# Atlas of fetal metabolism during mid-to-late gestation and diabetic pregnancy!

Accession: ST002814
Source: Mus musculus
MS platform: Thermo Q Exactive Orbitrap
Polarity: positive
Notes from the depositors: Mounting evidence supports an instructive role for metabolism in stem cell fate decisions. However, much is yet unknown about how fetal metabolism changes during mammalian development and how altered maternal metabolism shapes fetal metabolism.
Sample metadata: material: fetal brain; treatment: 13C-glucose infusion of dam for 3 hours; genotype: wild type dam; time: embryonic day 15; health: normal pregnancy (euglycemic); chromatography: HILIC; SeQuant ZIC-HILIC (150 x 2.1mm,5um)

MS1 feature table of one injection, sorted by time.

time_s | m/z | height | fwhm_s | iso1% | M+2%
784 | 211.1165 | 3.6e4 | 24 | - | -
784 | 144.1130 | 3.6e4 | 28 | - | -
784 | 400.2223 | 1.9e4 | 27 | - | -
784 | 291.0680 | 1.6e4 | 190 | - | -
784 | 165.0703 | 1.0e4 | 215 | - | -
784 | 251.0960 | 8.3e3 | 17 | - | -
784 | 158.9218 | 7.9e3 | 131 | - | -
784 | 124.0039 | 7.9e3 | 205 | - | -
784 | 391.9597 | 7.5e3 | 95 | - | -
784 | 118.0721 | 7.4e3 | 90 | - | -
784 | 145.0970 | 6.8e3 | 250 | - | -
784 | 179.0103 | 6.6e3 | 208 | - | -
784 | 267.9761 | 6.1e3 | 163 | - | -
784 | 220.1325 | 5.2e3 | 103 | - | -
784 | 177.1483 | 5.1e3 | 59 | - | -
787 | 189.1621 | 4.4e4 | 28 | - | -
787 | 189.1037 | 3.4e4 | 24 | - | -
787 | 189.0639 | 2.7e4 | 38 | - | -
787 | 163.0327 | 2.3e4 | 222 | - | -
787 | 189.1419 | 2.0e4 | 35 | - | -
787 | 197.0084 | 2.0e4 | 180 | - | -
787 | 212.0539 | 1.4e4 | 31 | - | -
787 | 242.9990 | 1.3e4 | 180 | - | -
787 | 189.1481 | 1.2e4 | 249 | - | -
787 | 252.1298 | 1.2e4 | 24 | - | -
787 | 172.1077 | 1.1e4 | 17 | - | -
787 | 189.0996 | 9.8e3 | 31 | - | -
787 | 242.1574 | 7.1e3 | 223 | - | -
787 | 233.1240 | 6.5e3 | 17 | - | -
787 | 217.1792 | 6.5e3 | 246 | - | -
787 | 129.0658 | 6.2e3 | 233 | - | -
787 | 284.9875 | 6.2e3 | 163 | - | -
787 | 328.9774 | 4.8e3 | 88 | - | -
791 | 451.1185 | 6.1e4 | 21 | 25 | 15
791 | 142.9480 | 5.6e4 | 226 | - | -
791 | 189.2027 | 3.4e4 | 17 | - | -
791 | 189.1275 | 2.2e4 | 27 | - | -
791 | 239.9320 | 8.2e3 | 209 | - | -
791 | 240.9976 | 7.9e3 | 183 | - | -
791 | 201.1122 | 7.8e3 | 250 | - | -
791 | 400.8862 | 6.0e3 | 66 | - | -
791 | 189.1530 | 5.1e3 | 21 | - | -
791 | 150.0265 | 4.2e3 | 63 | - | -
794 | 212.1767 | 6.0e4 | 42 | - | -
794 | 473.1009 | 2.4e4 | 21 | - | -
794 | 220.9249 | 1.6e4 | 201 | - | -
794 | 421.3208 | 4.0e3 | 24 | - | -
797 | 179.0275 | 1.1e4 | 176 | - | -
797 | 280.9832 | 9.1e3 | 183 | - | -
797 | 202.1069 | 5.8e3 | 219 | - | -
797 | 198.9431 | 5.6e3 | 148 | - | -
797 | 270.1805 | 5.5e3 | 142 | - | -
797 | 99.0557 | 5.1e3 | 209 | - | -
797 | 165.0302 | 5.0e3 | 28 | - | -
797 | 184.1332 | 4.7e3 | 156 | - | -
797 | 172.1694 | 4.3e3 | 68 | - | -
797 | 199.0145 | 4.1e3 | 114 | - | -
801 | 122.0064 | 5.2e4 | 229 | - | -
801 | 212.0150 | 4.1e4 | 24 | - | -
801 | 257.1490 | 1.8e4 | 45 | - | -
801 | 177.9934 | 1.0e4 | 219 | - | -
801 | 161.0920 | 4.7e3 | 92 | - | -
804 | 112.0759 | 5.1e3 | 71 | - | -
804 | 161.1283 | 4.3e3 | 45 | - | -
804 | 210.0609 | 4.2e3 | 56 | - | -
808 | 212.1196 | 6.8e3 | 21 | - | -
808 | 220.1774 | 4.0e3 | 18 | - | -
811 | 203.0525 | 9.4e3 | 198 | - | -
811 | 171.0883 | 6.9e3 | 70 | - | -
819 | 332.0534 | 5.2e3 | 22 | - | -
819 | 193.0016 | 5.1e3 | 121 | - | -
822 | 212.0781 | 9.3e3 | 181 | - | -
822 | 143.0483 | 8.9e3 | 226 | - | -
822 | 201.1233 | 4.5e3 | 205 | - | -
822 | 251.0541 | 4.1e3 | 53 | - | -
822 | 113.0599 | 4.0e3 | 61 | - | -
826 | 261.1204 | 2.8e4 | 226 | - | -
826 | 212.1147 | 1.3e4 | 57 | - | -
826 | 277.0944 | 8.4e3 | 171 | - | -
826 | 303.9019 | 6.1e3 | 29 | - | -
826 | 216.1593 | 4.3e3 | 29 | - | -
826 | 290.9049 | 4.2e3 | 89 | - | -
829 | 257.9323 | 2.1e5 | 28 | - | -
829 | 262.8877 | 6.0e4 | 28 | - | -
829 | 279.9142 | 3.3e4 | 28 | - | -
829 | 284.8695 | 2.9e4 | 28 | - | -
829 | 306.8514 | 8.8e3 | 22 | - | -
829 | 344.9279 | 7.5e3 | 22 | - | -
829 | 325.8955 | 7.2e3 | 25 | - | -
829 | 469.0198 | 6.3e3 | 18 | - | -
829 | 278.8614 | 5.9e3 | 18 | - | -
829 | 342.2013 | 5.3e3 | 96 | - | -
833 | 274.9587 | 7.4e4 | 28 | - | -
833 | 212.1753 | 4.7e4 | 32 | - | -
833 | 320.9276 | 8.3e3 | 36 | - | -
833 | 360.9055 | 7.7e3 | 25 | - | -
833 | 366.9098 | 7.5e3 | 22 | - | -
833 | 300.8434 | 6.2e3 | 22 | - | -
833 | 135.0804 | 5.0e3 | 171 | - | -
833 | 274.1755 | 4.7e3 | 46 | - | -
833 | 118.0907 | 4.4e3 | 36 | - | -
833 | 380.1905 | 4.2e3 | 64 | - | -
833 | 104.0746 | 3.6e3 | 39 | - | -
836 | 212.1385 | 1.8e4 | 88 | - | -
836 | 171.1719 | 5.3e3 | 111 | - | -
836 | 232.1175 | 4.5e3 | 160 | - | -
840 | 331.9436 | 3.8e3 | 61 | - | -
840 | 230.1743 | 3.8e3 | 43 | - | -
843 | 364.8355 | 2.1e4 | 25 | - | -
843 | 104.0673 | 3.8e3 | 54 | - | -
847 | 337.8983 | 1.2e5 | 25 | - | -
847 | 354.9248 | 8.2e4 | 25 | - | -
847 | 359.8801 | 3.0e4 | 25 | - | -
847 | 342.8537 | 2.7e4 | 25 | - | -
847 | 400.8954 | 1.4e4 | 25 | - | -
847 | 405.8495 | 9.3e3 | 25 | - | -
847 | 212.0692 | 8.1e3 | 14 | - | -
847 | 416.8718 | 7.1e3 | 15 | - | -
847 | 386.8172 | 6.8e3 | 21 | - | -
847 | 432.8864 | 5.7e3 | 159 | - | -
847 | 171.0531 | 4.8e3 | 78 | - | -
847 | 621.4433 | 4.3e3 | 14 | - | -
847 | 284.2942 | 4.0e3 | 61 | - | -
847 | 118.0829 | 3.9e3 | 47 | - | -
847 | 462.1453 | 3.9e3 | 82 | - | -
847 | 153.0505 | 3.8e3 | 100 | - | -
851 | 212.0119 | 5.1e4 | 60 | - | -
851 | 212.1174 | 9.2e3 | 39 | - | -
851 | 170.1286 | 3.7e3 | 18 | - | -
854 | 142.0517 | 7.9e3 | 209 | - | -
858 | 212.1203 | 8.1e3 | 100 | - | -
858 | 621.3174 | 5.7e3 | 43 | - | -
858 | 156.9904 | 5.5e3 | 36 | - | -
858 | 155.9816 | 5.0e3 | 114 | - | -
861 | 225.0200 | 8.2e3 | 176 | - | -
861 | 318.9379 | 4.1e3 | 46 | - | -
865 | 118.1204 | 9.0e3 | 169 | - | -
865 | 104.0990 | 8.3e3 | 194 | - | -
865 | 257.9667 | 5.5e3 | 107 | - | -
865 | 180.9039 | 4.3e3 | 14 | - | -
865 | 221.0881 | 3.7e3 | 22 | - | -
865 | 220.1773 | 3.6e3 | 36 | - | -
865 | 421.3210 | 3.5e3 | 40 | - | -
868 | 221.0230 | 5.8e3 | 160 | - | -
872 | 212.1767 | 6.3e4 | 75 | - | -
872 | 96.9577 | 1.4e4 | 226 | - | -
872 | 150.0265 | 3.9e3 | 43 | - | -
872 | 348.9773 | 3.8e3 | 25 | - | -
872 | 221.0737 | 3.7e3 | 46 | - | -
875 | 403.9369 | 8.7e3 | 139 | - | -
875 | 417.8643 | 8.0e3 | 21 | - | -
875 | 454.8685 | 5.4e3 | 89 | - | -
875 | 439.8465 | 4.4e3 | 18 | - | -
875 | 195.0050 | 4.2e3 | 96 | - | -
879 | 141.0508 | 5.7e4 | 239 | - | -
879 | 434.8910 | 1.8e4 | 29 | - | -
879 | 373.9442 | 9.9e3 | 135 | - | -
879 | 497.8870 | 7.8e3 | 22 | - | -
879 | 194.0981 | 4.5e3 | 29 | - | -
879 | 234.9176 | 3.5e3 | 25 | - | -
883 | 237.0010 | 4.3e3 | 57 | - | -
883 | 156.1382 | 3.9e3 | 36 | - | -
883 | 212.9855 | 3.7e3 | 43 | - | -
886 | 144.1382 | 4.6e3 | 64 | - | -
886 | 447.3457 | 4.3e3 | 163 | - | -
890 | 437.9242 | 8.3e3 | 159 | - | -
893 | 195.9740 | 9.5e3 | 202 | - | -
893 | 304.9361 | 7.3e3 | 191 | - | -
893 | 300.2010 | 4.5e3 | 54 | - | -
897 | 259.9622 | 5.2e3 | 139 | - | -
897 | 331.9435 | 4.2e3 | 50 | - | -
900 | 212.1306 | 4.9e4 | 29 | - | -
900 | 212.0636 | 4.9e4 | 53 | 8 | -
900 | 277.9570 | 9.3e3 | 157 | - | -
900 | 545.9977 | 5.2e3 | 67 | - | -
900 | 203.2229 | 4.6e3 | 50 | - | -
900 | 226.1796 | 4.4e3 | 121 | - | -
900 | 235.9774 | 4.1e3 | 68 | - | -
900 | 250.1796 | 4.1e3 | 57 | - | -
904 | 197.0167 | 5.5e4 | 171 | - | -
904 | 212.0117 | 5.2e4 | 25 | - | -
904 | 212.1053 | 3.5e4 | 78 | - | -
904 | 198.0008 | 2.7e4 | 195 | - | -
904 | 284.1962 | 2.1e4 | 160 | - | -
904 | 247.9824 | 1.0e4 | 153 | - | -
904 | 162.0704 | 7.9e3 | 174 | - | -
904 | 118.0524 | 7.0e3 | 127 | - | -
904 | 325.9598 | 7.0e3 | 107 | - | -
904 | 311.9441 | 6.0e3 | 146 | - | -
904 | 100.0247 | 5.8e3 | 202 | - | -
904 | 118.0907 | 4.5e3 | 86 | - | -
908 | 257.1528 | 4.3e4 | 121 | 8 | -
908 | 346.9810 | 2.3e4 | 142 | - | -
908 | 370.9812 | 1.0e4 | 156 | - | -
908 | 294.0246 | 6.5e3 | 125 | - | -
908 | 245.0195 | 6.3e3 | 114 | - | -
908 | 203.9933 | 5.5e3 | 124 | - | -
908 | 352.9706 | 5.5e3 | 100 | - | -
908 | 199.9797 | 5.1e3 | 128 | - | -
908 | 172.1694 | 5.0e3 | 54 | - | -
908 | 328.9776 | 4.4e3 | 28 | - | -
908 | 375.9246 | 3.7e3 | 36 | - | -
908 | 331.0016 | 3.6e3 | 36 | - | -
908 | 112.0759 | 3.6e3 | 50 | - | -
911 | 375.9366 | 1.5e4 | 177 | - | -
911 | 173.1167 | 6.4e3 | 230 | - | -
911 | 240.0477 | 6.1e3 | 160 | - | -
911 | 419.9142 | 5.9e3 | 78 | - | -
911 | 171.0881 | 5.8e3 | 46 | - | -
915 | 137.9837 | 4.4e4 | 226 | - | -
915 | 251.9776 | 1.7e4 | 163 | - | -
915 | 378.8998 | 1.4e4 | 139 | - | -
915 | 269.0038 | 8.7e3 | 121 | - | -
915 | 118.0725 | 7.1e3 | 128 | - | -
915 | 260.9971 | 5.6e3 | 153 | - | -
915 | 116.0021 | 4.3e3 | 160 | - | -
918 | 351.9365 | 2.5e4 | 132 | - | -
918 | 250.9937 | 2.4e4 | 164 | - | -
918 | 274.9933 | 2.3e4 | 160 | - | -
918 | 453.9020 | 6.8e3 | 139 | - | -
918 | 437.8982 | 5.4e3 | 96 | - | -
918 | 167.0467 | 5.2e3 | 188 | - | -
918 | 156.0025 | 4.7e3 | 46 | - | -
918 | 180.0026 | 4.0e3 | 42 | - | -
918 | 155.9900 | 4.0e3 | 68 | - | -
922 | 233.9672 | 1.2e4 | 118 | - | -
922 | 275.9775 | 6.7e3 | 125 | - | -
922 | 313.9542 | 4.4e3 | 57 | - | -
926 | 418.8922 | 1.8e4 | 124 | - | -
926 | 174.0008 | 1.4e4 | 153 | - | -
929 | 212.1272 | 5.3e4 | 75 | - | -
929 | 173.0168 | 1.4e4 | 142 | - | -
929 | 452.8800 | 8.6e3 | 153 | - | -
929 | 118.1001 | 7.3e3 | 67 | - | -
929 | 256.9830 | 7.0e3 | 181 | - | -
929 | 216.0478 | 6.6e3 | 164 | - | -
929 | 104.0823 | 6.0e3 | 64 | - | -
929 | 220.1325 | 4.4e3 | 71 | - | -
933 | 209.0687 | 3.6e4 | 185 | - | -
933 | 212.1361 | 1.4e4 | 103 | - | -
933 | 212.0512 | 1.2e4 | 60 | - | -
933 | 337.9398 | 5.9e3 | 121 | - | -
933 | 226.1073 | 4.2e3 | 67 | - | -
933 | 83.0609 | 4.0e3 | 35 | - | -
933 | 400.8836 | 3.9e3 | 64 | - | -
936 | 171.1489 | 2.1e5 | 46 | - | -
936 | 193.0946 | 5.4e4 | 198 | 9 | -
936 | 273.9594 | 3.8e4 | 139 | - | -
936 | 297.9595 | 2.7e4 | 178 | - | -
936 | 374.9025 | 1.9e4 | 124 | - | -
936 | 212.1145 | 1.2e4 | 32 | - | -
936 | 239.9638 | 1.2e4 | 205 | - | -
936 | 212.0733 | 9.5e3 | 99 | - | -
936 | 300.9223 | 8.4e3 | 121 | - | -
936 | 196.9667 | 8.4e3 | 114 | - | -
936 | 215.9732 | 7.8e3 | 121 | - | -
936 | 144.0428 | 6.1e3 | 160 | - | -
936 | 118.0821 | 4.7e3 | 188 | - | -
936 | 199.0144 | 4.2e3 | 36 | - | -
936 | 536.8618 | 4.0e3 | 42 | - | -
939 | 202.0684 | 1.8e4 | 195 | - | -
939 | 274.9434 | 1.2e4 | 132 | - | -
939 | 261.9454 | 9.3e3 | 198 | - | -
939 | 356.0051 | 5.6e3 | 139 | - | -
939 | 335.1568 | 5.5e3 | 135 | - | -
939 | 118.0906 | 3.7e3 | 14 | - | -
943 | 199.9958 | 1.4e4 | 135 | - | -
943 | 178.9685 | 6.3e3 | 78 | - | -
943 | 222.9459 | 6.0e3 | 96 | - | -
943 | 102.0132 | 5.5e3 | 146 | - | -
943 | 144.1382 | 4.2e3 | 53 | - | -
943 | 419.8916 | 4.1e3 | 39 | - | -
943 | 421.3207 | 3.6e3 | 50 | - | -
947 | 244.9332 | 6.2e3 | 92 | - | -
947 | 219.9888 | 5.5e3 | 181 | - | -
947 | 113.0599 | 4.4e3 | 103 | - | -
950 | 212.1788 | 4.0e4 | 39 | - | -
950 | 222.9206 | 1.1e4 | 212 | - | -
950 | 136.9461 | 7.8e3 | 198 | - | -
950 | 359.9214 | 7.8e3 | 131 | - | -
950 | 252.0485 | 7.6e3 | 178 | - | -
950 | 380.0202 | 4.8e3 | 28 | - | -
950 | 284.2941 | 3.7e3 | 28 | - | -
954 | 161.9986 | 7.8e3 | 139 | - | -
954 | 384.9045 | 6.9e3 | 89 | - | -
954 | 220.9191 | 6.8e3 | 202 | - | -
954 | 378.8735 | 6.4e3 | 49 | - | -
954 | 212.1192 | 6.1e3 | 88 | - | -
954 | 458.8846 | 5.6e3 | 39 | - | -
954 | 164.9205 | 4.9e3 | 28 | - | -
954 | 289.9575 | 4.0e3 | 57 | - | -
957 | 260.9116 | 9.8e3 | 57 | - | -
957 | 120.0237 | 9.3e3 | 163 | - | -
957 | 212.0689 | 6.6e3 | 32 | - | -
957 | 340.0281 | 6.4e3 | 202 | - | -
957 | 243.9650 | 5.2e3 | 36 | - | -
957 | 266.9143 | 4.7e3 | 35 | - | -
961 | 120.9724 | 6.6e4 | 139 | 13 | -
961 | 136.9497 | 2.0e4 | 96 | - | -
961 | 126.0526 | 1.9e4 | 71 | - | -
961 | 218.8951 | 1.2e4 | 71 | - | -
961 | 202.9178 | 8.9e3 | 67 | - | -
961 | 438.8394 | 5.4e3 | 60 | - | -
961 | 188.0270 | 4.8e3 | 43 | - | -
964 | 203.9555 | 3.9e4 | 131 | - | -
964 | 219.9825 | 2.8e4 | 139 | - | -
964 | 195.9825 | 2.2e4 | 110 | - | -
964 | 296.9254 | 2.0e4 | 82 | - | -
964 | 524.8564 | 7.8e3 | 43 | - | -
964 | 242.9101 | 7.3e3 | 39 | - | -
964 | 251.0541 | 6.5e3 | 117 | - | -
964 | 118.1003 | 6.5e3 | 39 | - | -
964 | 178.9027 | 6.0e3 | 198 | - | -
964 | 160.9012 | 5.7e3 | 36 | - | -
964 | 140.9589 | 4.9e3 | 60 | - | -
964 | 224.9408 | 4.6e3 | 28 | - | -
968 | 212.0140 | 4.2e4 | 53 | - | -
968 | 340.9150 | 1.7e4 | 78 | - | -
968 | 362.8967 | 1.4e4 | 46 | - | -
971 | 162.9289 | 5.0e4 | 96 | - | -
971 | 256.0584 | 3.3e4 | 106 | - | -
971 | 422.8642 | 1.1e4 | 67 | - | -
971 | 122.9699 | 7.6e3 | 135 | - | -
971 | 284.8666 | 6.5e3 | 46 | - | -
971 | 244.9021 | 6.2e3 | 39 | - | -
971 | 215.0761 | 6.1e3 | 124 | - | -
971 | 240.9183 | 5.7e3 | 46 | - | -
971 | 185.1170 | 5.0e3 | 114 | - | -
971 | 310.9116 | 4.8e3 | 25 | - | -
971 | 238.8981 | 4.3e3 | 36 | - | -
971 | 192.1593 | 4.3e3 | 74 | - | -
975 | 186.9438 | 1.2e5 | 57 | 13 | 17
975 | 202.9215 | 9.8e4 | 53 | - | -
975 | 164.9299 | 4.4e4 | 57 | - | -
975 | 212.1302 | 3.4e4 | 25 | - | -
975 | 218.9483 | 2.5e4 | 53 | - | -
975 | 296.0508 | 1.5e4 | 57 | - | -
975 | 406.8866 | 1.4e4 | 46 | - | -
975 | 212.0537 | 1.2e4 | 56 | - | -
975 | 340.0402 | 1.1e4 | 56 | - | -
975 | 166.9747 | 1.1e4 | 81 | - | -
975 | 262.9377 | 8.6e3 | 53 | - | -
975 | 306.9278 | 8.6e3 | 56 | - | -
975 | 159.9955 | 8.4e3 | 53 | - | -
975 | 264.9330 | 8.3e3 | 39 | - | -
975 | 198.9616 | 8.3e3 | 60 | - | -
975 | 298.9212 | 7.9e3 | 67 | - | -
975 | 284.9267 | 6.7e3 | 46 | - | -
975 | 280.9108 | 6.1e3 | 32 | - | -
975 | 490.8688 | 5.7e3 | 18 | - | -
975 | 462.8566 | 4.9e3 | 28 | - | -
975 | 328.8835 | 4.8e3 | 14 | - | -
975 | 331.0016 | 4.2e3 | 18 | - | -
979 | 226.9361 | 9.3e4 | 39 | 13 | 14
979 | 292.9075 | 7.3e4 | 25 | 15 | 16
979 | 268.8927 | 6.1e4 | 35 | - | -
979 | 140.9713 | 4.8e4 | 63 | - | -
979 | 308.8852 | 3.2e4 | 25 | - | -
979 | 250.9325 | 2.4e4 | 28 | - | -
979 | 228.9506 | 1.9e4 | 66 | - | -
979 | 186.9117 | 1.9e4 | 39 | - | -
979 | 226.9040 | 1.9e4 | 28 | - | -
979 | 184.9611 | 1.5e4 | 63 | - | -
979 | 362.0222 | 1.1e4 | 42 | - | -
979 | 284.9194 | 9.7e3 | 21 | - | -
979 | 328.9094 | 9.7e3 | 28 | - | -
979 | 402.0150 | 9.1e3 | 25 | - | -
979 | 163.0292 | 8.7e3 | 116 | - | -
979 | 204.9223 | 8.1e3 | 35 | - | -
979 | 118.0728 | 6.5e3 | 55 | - | -
979 | 424.0226 | 6.3e3 | 25 | - | -
979 | 384.8790 | 5.5e3 | 18 | - | -
979 | 225.9667 | 4.9e3 | 32 | - | -
982 | 358.8792 | 5.0e4 | 21 | 14 | -
982 | 484.8943 | 4.3e4 | 24 | - | -
982 | 206.9431 | 3.6e4 | 28 | - | -
982 | 398.8717 | 3.4e4 | 21 | - | -
982 | 180.9637 | 2.4e4 | 35 | - | -
982 | 374.8563 | 2.2e4 | 21 | - | -
982 | 530.8136 | 2.0e4 | 17 | - | -
982 | 356.8965 | 1.8e4 | 21 | - | -
982 | 266.8964 | 1.2e4 | 18 | - | -
982 | 546.7914 | 1.1e4 | 14 | - | -
982 | 480.8195 | 9.8e3 | 21 | - | -
982 | 168.0436 | 6.8e3 | 152 | - | -
986 | 464.8434 | 3.1e4 | 21 | - | -
986 | 312.9064 | 2.4e4 | 21 | - | -
986 | 378.8784 | 1.9e4 | 21 | - | -
986 | 414.8487 | 1.5e4 | 24 | - | -
986 | 570.8081 | 1.5e4 | 21 | - | -
986 | 444.8501 | 1.4e4 | 21 | - | -
986 | 286.9277 | 1.1e4 | 24 | - | -
986 | 405.1986 | 8.7e3 | 230 | - | -
986 | 440.8765 | 6.8e3 | 53 | - | -
989 | 280.2627 | 6.2e3 | 95 | - | -
992 | 380.8994 | 1.8e5 | 28 | 6 | -
992 | 526.8820 | 1.5e5 | 28 | 8 | 5
992 | 340.8811 | 1.5e5 | 28 | - | -
992 | 632.8459 | 1.2e5 | 21 | 8 | -
992 | 402.8814 | 1.2e5 | 28 | - | -
